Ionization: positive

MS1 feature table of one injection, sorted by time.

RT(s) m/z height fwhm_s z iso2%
404 171.991 1.0e1 4 - -
405 260.889 3.0e0 4 - -
405 112.019 3.2e1 9 - -
406 236.937 7.1e0 3 - -
407 124.958 4.1e0 4 - -
408 169.986 1.8e1 6 - -
408 100.509 1.4e1 7 - -
408 115.963 1.3e1 8 - -
408 114.972 7.1e0 5 - -
409 178.988 2.0e0 5 - -
410 102.014 1.0e1 6 - -
410 158.005 1.7e1 4 - -
410 113.015 6.1e0 6 - -
412 115.972 1.6e1 5 - -
412 143.968 9.5e0 4 - -
412 126.957 8.1e0 5 - -
412 139.990 1.3e1 5 - -
412 156.966 1.2e1 2 - -
413 114.976 1.2e1 2 - -
413 179.076 3.0e0 4 - -
414 154.997 1.5e1 8 - -
414 143.962 9.1e0 8 - -
414 130.011 9.1e0 7 - -
414 102.091 7.1e0 4 - -
414 137.992 6.1e0 3 - -
414 171.999 1.6e1 5 - -
414 111.523 1.3e1 17 - -
415 241.894 1.4e1 4 - -
415 599.197 5.1e0 4 - -
415 453.810 2.0e0 6 - -
416 102.009 5.1e0 5 - -
417 158.001 1.5e1 5 - -
417 149.955 7.1e0 11 - -
417 125.957 3.0e0 6 - -
418 117.962 8.1e0 7 - -
418 331.079 8.1e0 3 - -
418 303.888 8.1e0 5 - -
418 112.964 1.5e1 7 - -
418 184.998 1.0e1 5 - -
418 102.130 6.1e0 3 - -
419 241.889 1.3e1 8 - -
419 242.901 7.1e0 4 - -
419 112.521 7.1e0 4 - -
419 126.958 7.1e0 3 - -
419 101.013 2.0e0 5 - -
419 564.301 2.0e0 4 - -
420 187.957 5.1e0 3 - -
420 111.985 2.3e1 2 - -
422 147.939 2.0e0 4 - -
422 114.972 1.3e1 11 - -
422 143.957 1.1e1 3 - -
422 109.024 4.1e0 6 - -
423 117.968 7.3e0 5 - -
423 165.980 3.0e0 5 - -
423 112.962 1.7e1 5 - -
423 653.231 3.0e0 4 - -
423 1478.979 2.0e0 4 - -
424 333.088 1.5e1 5 - -
424 142.967 8.1e0 5 - -
424 330.083 1.5e1 4 - -
424 195.917 5.1e0 3 - -
424 176.970 5.1e0 7 - -
424 1475.884 2.0e0 4 - -
425 139.991 1.0e1 4 - -
425 112.520 5.1e0 3 - -
425 101.509 4.1e0 3 - -
426 117.943 7.6e0 5 - -
426 112.018 2.8e1 18 - -
426 110.020 2.5e1 7 - -
427 156.970 1.2e1 8 - -
427 169.982 1.6e1 8 - -
428 141.965 3.8e1 5 - -
428 257.194 1.9e1 4 - -
428 692.364 1.1e1 4 - -
429 149.135 3.2e1 5 - -
429 385.164 2.8e1 4 - -
429 159.121 1.8e1 4 - -
429 133.103 8.1e0 5 - -
429 171.102 1.0e1 3 - -
429 176.976 3.0e0 6 - -
430 196.151 1.7e1 2 - -
430 708.400 6.2e0 4 - -
430 223.145 4.1e0 5 - -
431 112.519 6.1e0 9 - -
432 102.019 1.1e1 9 - -
432 154.996 2.1e1 7 - -
432 112.965 1.5e1 6 - -
432 115.965 1.4e1 8 - -
432 102.036 5.6e0 6 - -
433 169.978 1.5e1 3 - -
433 126.963 6.2e0 6 - -
434 139.994 1.5e1 3 - -
434 159.971 1.2e1 7 - -
434 156.966 1.0e1 7 - -
434 176.969 5.1e0 4 - -
434 258.890 5.1e0 3 - -
434 102.131 3.0e0 4 - -
435 100.511 1.8e1 7 - -
436 111.518 7.8e0 3 - -
436 111.985 2.2e1 16 - -
